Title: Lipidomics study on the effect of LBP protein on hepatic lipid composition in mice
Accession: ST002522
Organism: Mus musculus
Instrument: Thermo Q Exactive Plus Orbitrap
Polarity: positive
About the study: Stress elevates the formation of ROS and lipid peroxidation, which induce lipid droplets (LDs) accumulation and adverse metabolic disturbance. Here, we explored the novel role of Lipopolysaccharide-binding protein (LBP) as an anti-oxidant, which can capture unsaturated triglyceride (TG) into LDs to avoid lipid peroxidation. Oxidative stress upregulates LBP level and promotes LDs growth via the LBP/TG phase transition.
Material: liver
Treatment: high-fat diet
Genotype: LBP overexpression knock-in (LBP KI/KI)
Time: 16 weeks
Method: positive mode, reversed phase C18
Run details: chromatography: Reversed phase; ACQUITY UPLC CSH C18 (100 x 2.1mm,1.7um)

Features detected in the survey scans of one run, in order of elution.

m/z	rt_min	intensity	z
875.7411	18.89	7.9e4	-
355.3415	18.89	7.6e4	-
258.2075	18.89	7.5e4	-
1692.5284	18.89	6.9e4	1
614.5391	18.89	6.6e4	-
553.5127	18.89	6.4e4	-
278.2491	18.89	6.3e4	-
587.4736	18.91	1.8e5	-
871.7719	18.91	9.1e4	-
243.1966	18.91	8.7e4	-
295.1547	18.91	7.7e4	-
647.4624	18.91	7.6e4	-
387.3277	18.91	7.6e4	-
868.8275	18.91	7.4e4	-
201.1131	18.91	6.3e4	-
392.2895	18.93	2.2e5	-
228.2334	18.93	1.5e5	-
888.8026	18.93	9.9e4	-
280.0729	18.93	9.3e4	-
712.6487	18.93	6.1e4	-
379.0154	18.96	1.1e5	-
952.9222	18.96	9.9e4	-
966.9380	18.96	9.2e4	-
902.7681	18.96	8.0e4	-
277.1811	18.96	8.0e4	-
283.1767	18.96	7.7e4	-
456.3932	18.96	7.4e4	-
943.7459	18.96	7.4e4	-
219.1754	18.96	6.0e4	-
313.2174	18.96	6.0e4	-
385.3381	18.98	1.1e5	-
220.0403	18.98	9.2e4	-
411.3488	18.98	7.7e4	-
381.2187	18.98	7.7e4	-
222.1499	18.98	6.9e4	-
294.1499	19.00	1.8e5	-
420.3210	19.00	7.2e4	-
397.2965	19.00	6.8e4	-
1055.3036	19.00	6.6e4	-
588.4778	19.00	6.6e4	-
303.1306	19.02	1.9e5	-
914.8258	19.02	1.0e5	-
565.9141	19.02	9.9e4	-
342.3011	19.02	6.7e4	-
440.4120	19.02	6.2e4	-
485.3618	19.02	6.0e4	-
370.2970	19.05	6.1e4	-
264.2415	19.07	9.8e4	-
614.1845	19.07	7.3e4	-
310.3118	19.07	6.6e4	-
470.4090	19.07	6.6e4	-
560.4185	19.07	6.5e4	-
530.4443	19.07	6.1e4	-
942.7377	19.07	5.9e4	-
232.1184	19.09	6.2e4	-
401.3433	19.12	1.9e5	-
385.2963	19.12	1.1e5	-
360.2759	19.12	7.9e4	-
339.2542	19.12	7.9e4	-
233.1547	19.12	7.5e4	-
300.2910	19.12	7.5e4	-
332.1652	19.12	6.2e4	-
313.2022	19.14	7.7e4	-
432.3339	19.14	7.7e4	-
229.1809	19.14	6.9e4	-
253.2537	19.16	1.1e5	-
373.3120	19.16	9.1e4	-
505.3947	19.16	7.2e4	-
385.3492	19.16	6.5e4	-
469.3550	19.19	8.9e4	-
381.2187	19.19	7.2e4	-
245.1759	19.19	7.1e4	-
371.3172	19.19	7.1e4	-
213.1859	19.19	6.7e4	-
425.3660	19.19	6.4e4	-
902.8202	19.21	1.1e6	1
900.8047	19.21	7.0e5	1
898.7893	19.21	4.7e5	-
873.7784	19.21	3.6e5	-
947.8862	19.21	1.3e5	-
331.2856	19.21	1.2e5	-
225.2103	19.23	2.2e5	-
244.1919	19.23	7.8e4	-
569.9086	19.23	6.7e4	-
246.1711	19.23	6.6e4	-
549.4904	19.23	6.4e4	-
287.1502	19.23	6.4e4	-
1054.3022	19.23	5.9e4	-
295.2645	19.26	1.3e5	-
261.1326	19.26	8.5e4	-
473.2669	19.26	7.4e4	-
571.4636	19.26	7.3e4	-
311.1864	19.26	6.4e4	-
314.2422	19.26	6.2e4	-
256.2364	19.28	7.7e4	-
342.3013	19.28	7.3e4	-
339.2178	19.28	6.2e4	-
220.0151	19.28	6.2e4	-
241.2231	19.30	1.3e5	-
227.2074	19.30	8.4e4	-
276.1971	19.30	7.3e4	-
223.0976	19.30	6.5e4	-
223.2067	19.33	8.6e4	-
305.1759	19.33	6.0e4	-
272.2595	19.33	5.9e4	-
216.0692	19.35	7.6e4	-
586.5435	19.37	2.6e5	-
292.2283	19.37	8.2e4	-
260.1505	19.37	8.1e4	-
681.4875	19.37	6.6e4	-
216.1604	19.37	6.3e4	-
588.4782	19.39	6.1e4	-
888.8032	19.42	7.3e4	-
909.7943	19.44	8.8e4	-
290.2702	19.44	8.6e4	-
235.1340	19.44	7.2e4	-
211.0975	19.44	6.8e4	-
470.4089	19.44	6.6e4	-
251.1288	19.46	7.1e4	-
299.1500	19.46	6.6e4	-
374.2917	19.46	6.6e4	-
383.2810	19.46	6.2e4	-
455.3389	19.46	6.0e4	-
216.9238	19.46	6.0e4	-
265.1447	19.49	7.8e4	-
573.9030	19.49	6.7e4	-
337.2383	19.49	6.5e4	-
241.1081	19.49	6.3e4	-
462.3448	19.49	6.3e4	-
207.1026	19.51	8.1e4	-
213.1859	19.51	7.9e4	-
503.4163	19.51	6.3e4	-
358.2601	19.53	9.0e4	-
300.2182	19.53	8.2e4	-
220.0151	19.53	6.9e4	-
342.2654	19.53	6.0e4	-
254.2490	19.56	9.0e4	-
281.1395	19.56	6.3e4	-
325.2751	19.56	6.1e4	-
344.2444	19.58	7.4e4	-
332.1652	19.58	6.6e4	-
414.2717	19.58	6.1e4	-
441.3743	19.60	1.4e5	-
483.4106	19.60	9.6e4	-
397.2965	19.60	7.8e4	-
864.8048	19.60	7.3e4	-
381.2187	19.60	7.3e4	-
259.1189	19.60	6.4e4	-
549.4904	19.60	6.3e4	-
326.3067	19.60	6.0e4	-
932.8683	19.62	1.0e5	-
947.8877	19.62	9.1e4	-
408.3703	19.62	8.4e4	-
644.4996	19.62	7.0e4	-
374.2915	19.62	6.7e4	-
415.2135	19.65	1.1e5	-
446.3498	19.65	7.9e4	-
219.1754	19.65	6.2e4	-
293.2488	19.65	6.2e4	-
439.2154	19.67	7.2e4	-
273.2072	19.67	6.9e4	-
245.2275	19.69	1.5e5	-
1055.3034	19.69	6.4e4	-
311.1276	19.72	3.3e5	-
301.5493	19.74	8.9e4	-
251.2381	19.78	9.1e4	-
614.5391	19.78	7.1e4	-
293.1759	19.78	7.0e4	-
323.2594	19.78	6.8e4	-
273.1707	19.78	6.4e4	-
337.2382	19.78	6.2e4	-
952.9221	19.78	6.2e4	-
211.1703	19.81	8.1e4	-
1007.6565	19.81	7.2e4	-
272.2314	19.83	8.6e4	-
571.4636	19.83	7.2e4	-
216.1241	19.83	6.6e4	-
230.1028	19.85	8.4e4	-
614.1846	19.85	7.9e4	-
462.3447	19.85	6.3e4	-
247.1701	19.88	8.2e4	-
211.0975	19.88	7.6e4	-
537.1688	19.88	6.3e4	-
1056.3029	19.90	6.4e4	-
556.4442	19.92	1.6e5	-
674.5793	19.92	7.8e4	-
966.9380	19.92	6.6e4	-
439.2149	19.92	6.3e4	-
370.2969	19.92	5.9e4	-
228.1062	19.95	1.2e6	-
253.2174	19.95	3.0e5	1
237.0841	19.95	2.3e5	-
314.2421	19.95	7.1e4	-
278.2490	19.95	6.1e4	-
207.1025	19.95	5.9e4	-
902.8193	19.97	7.2e5	1
900.8042	19.97	5.0e5	1
872.7741	19.97	4.7e5	-
880.7483	19.97	3.0e5	-
898.7890	19.97	2.9e5	-
932.8668	19.97	1.2e5	-
342.1928	19.97	1.1e5	-
214.2540	19.97	1.0e5	-
854.7336	19.97	9.2e4	-
644.4989	19.97	8.9e4	-
239.1500	19.97	8.1e4	-
505.3949	19.97	8.0e4	-
609.4561	19.97	7.5e4	-
216.1605	19.97	6.7e4	-
470.4086	19.97	6.5e4	-
888.8025	19.97	6.0e4	-
321.2430	19.99	7.3e4	-
372.3124	19.99	6.9e4	-
246.1710	19.99	6.5e4	-
367.2487	20.01	6.9e4	-
246.2439	20.01	6.5e4	-
226.1812	20.04	9.1e4	-
560.4186	20.04	6.8e4	-
288.2545	20.06	1.3e5	-
285.1553	20.06	1.2e5	-
760.2248	20.06	7.5e4	-
639.5790	20.06	7.0e4	-
681.4909	20.06	7.0e4	-
654.5707	20.06	6.9e4	-
222.1500	20.06	6.3e4	-
455.3387	20.06	6.2e4	-
311.1864	20.06	6.1e4	-
235.1704	20.08	1.2e5	-
891.8184	20.08	1.0e5	-
310.3115	20.08	6.4e4	-
211.1703	20.08	6.1e4	-
385.3491	20.08	6.1e4	-
213.1859	20.11	7.0e4	-
702.5403	20.11	7.0e4	-
798.7492	20.11	6.6e4	-
342.2652	20.11	6.5e4	-
227.2072	20.11	6.0e4	-
305.1759	20.13	6.6e4	-
205.1233	20.15	7.5e4	-
685.4396	20.15	7.2e4	-
287.1503	20.15	6.3e4	-
261.0670	20.20	1.3e5	-
233.2275	20.20	7.4e4	-
229.1809	20.20	6.6e4	-
355.3416	20.22	6.7e4	-
569.9086	20.22	6.3e4	-
378.9797	20.22	6.0e4	-
262.0515	20.25	3.0e5	-
243.0206	20.25	2.8e5	-
388.2560	20.27	1.6e5	-
399.3108	20.27	6.7e4	-
381.2186	20.27	6.6e4	-
369.3008	20.27	6.3e4	-
488.3611	20.30	8.4e4	-
485.3621	20.30	7.5e4	-
283.1765	20.30	7.1e4	-
360.2759	20.30	6.6e4	-
517.4316	20.30	6.6e4	-
428.9210	20.30	6.5e4	-
383.2809	20.30	6.5e4	-
372.3126	20.30	6.1e4	-
232.0626	20.32	1.3e5	-
306.9745	20.32	8.6e4	-
423.0664	20.32	7.9e4	-
427.8065	20.32	6.4e4	-
277.9115	20.34	4.2e5	-
366.1106	20.34	1.7e5	-
393.1021	20.34	1.4e5	-
420.9908	20.34	9.5e4	-
532.8339	20.34	7.3e4	-
210.0809	20.37	1.7e5	-
414.2719	20.37	7.7e4	-
301.1430	20.37	7.3e4	-
845.7046	20.39	3.7e5	1
901.7655	20.39	2.4e5	-
520.3355	20.39	2.3e5	-
476.3090	20.39	2.1e5	-
432.2826	20.39	2.0e5	-
228.2698	20.39	1.9e5	-
564.3621	20.39	1.9e5	-
608.3893	20.39	1.5e5	-
875.7401	20.39	1.1e5	-
335.8701	20.39	9.9e4	-
403.8582	20.39	8.7e4	-
544.4236	20.39	6.5e4	-
379.1158	20.39	6.4e4	-
421.9049	20.39	5.9e4	-
874.7905	20.41	1.0e6	1
881.7626	20.41	9.6e5	1
295.9580	20.41	6.9e5	-
879.7468	20.41	6.5e5	1
902.8196	20.41	4.0e5	1
310.0100	20.41	2.8e5	-
900.8060	20.41	2.5e5	1
898.7384	20.41	1.7e5	-
218.9210	20.41	1.5e5	-
652.4157	20.41	1.1e5	-
854.7365	20.41	9.2e4	-
471.8464	20.41	9.0e4	-
846.7588	20.41	7.9e4	-
365.1072	20.43	1.3e6	-
345.8991	20.43	5.9e5	1
216.9239	20.43	4.8e5	-
433.0953	20.43	1.4e5	-
314.8868	20.43	9.7e4	-
445.9857	20.43	9.5e4	-
345.9406	20.43	7.4e4	-
417.8814	20.43	7.1e4	-
316.8856	20.43	6.0e4	-
308.8598	20.46	1.8e5	-
312.8899	20.46	1.5e5	-
410.8582	20.48	6.9e4	-
447.9069	20.50	1.0e5	-
243.9430	20.50	1.0e5	-
448.8659	20.50	7.6e4	-
615.4599	20.50	6.2e4	-
420.8871	20.53	3.8e5	-
363.9456	20.53	2.1e5	-
422.8841	20.53	1.2e5	-
490.8723	20.53	1.0e5	-
305.1587	20.53	9.2e4	-
354.8963	20.53	8.2e4	-
637.4725	20.53	7.7e4	-
488.8751	20.55	3.0e5	-
556.8632	20.55	2.6e5	-
352.8992	20.55	2.2e5	-
261.1324	20.55	1.4e5	-
558.8607	20.55	9.0e4	-
512.8231	20.55	8.9e4	-
281.9059	20.55	7.4e4	-
458.8331	20.55	7.2e4	-
626.8487	20.55	7.2e4	-
696.4421	20.55	7.0e4	-
580.8109	20.55	6.4e4	-
413.8870	20.57	4.3e5	1
549.8628	20.57	3.1e5	-
624.8518	20.57	2.0e5	-
760.8264	20.57	1.5e5	-
685.8389	20.57	1.4e5	-
821.8146	20.57	1.1e5	-
828.8152	20.57	1.0e5	-
392.9957	20.57	1.0e5	-
303.8991	20.57	9.7e4	-
414.8704	20.57	9.0e4	-
439.8746	20.57	8.8e4	-
270.9791	20.57	7.3e4	-
583.8826	20.57	6.6e4	-
239.1501	20.57	6.5e4	-
850.7898	20.60	1.6e6	1
824.7744	20.60	1.6e6	1
904.8348	20.60	1.4e6	1
900.8057	20.60	1.3e6	1
880.8352	20.60	1.3e6	1
872.7744	20.60	1.2e6	1
848.7726	20.60	1.1e6	1
855.7454	20.60	9.7e5	1
907.7761	20.60	9.5e5	1
905.7606	20.60	8.2e5	-
877.7344	20.60	7.8e5	1
853.7315	20.60	7.5e5	1
898.7906	20.60	7.5e5	1
903.7454	20.60	4.6e5	1
846.7585	20.60	4.3e5	-
921.7336	20.60	4.2e5	-
922.7918	20.60	3.9e5	-
924.8050	20.60	3.9e5	-
930.8517	20.60	3.2e5	-
928.8354	20.60	3.2e5	-
481.8751	20.60	3.2e5	-
926.8198	20.60	3.1e5	-
929.7572	20.60	2.3e5	-
931.7753	20.60	2.1e5	-
974.8193	20.60	2.0e5	-
431.9339	20.60	1.8e5	-
617.8512	20.60	1.7e5	-
753.8265	20.60	1.3e5	-
553.8572	20.60	1.1e5	-
621.8456	20.60	8.3e4	-
204.1242	20.60	6.1e4	-
692.8386	20.62	1.9e5	-
582.8654	20.62	1.5e5	-
1042.8072	20.62	1.4e5	-
589.8563	20.62	9.6e4	-
748.8606	20.64	9.1e4	-
968.8018	20.64	8.6e4	-
776.8106	20.64	7.9e4	-
365.1374	20.64	6.1e4	-
362.9279	20.67	1.6e6	1
498.9038	20.67	1.5e6	1
566.8915	20.67	1.2e6	1
634.8799	20.67	7.9e5	1
702.8677	20.67	7.4e5	1
770.8552	20.67	5.2e5	-
294.9403	20.67	4.2e5	-
838.8431	20.67	4.1e5	-
560.8744	20.67	3.5e5	-
242.9268	20.67	3.0e5	-
576.8472	20.67	3.0e5	-
628.8627	20.67	2.5e5	-
368.8847	20.67	2.2e5	-
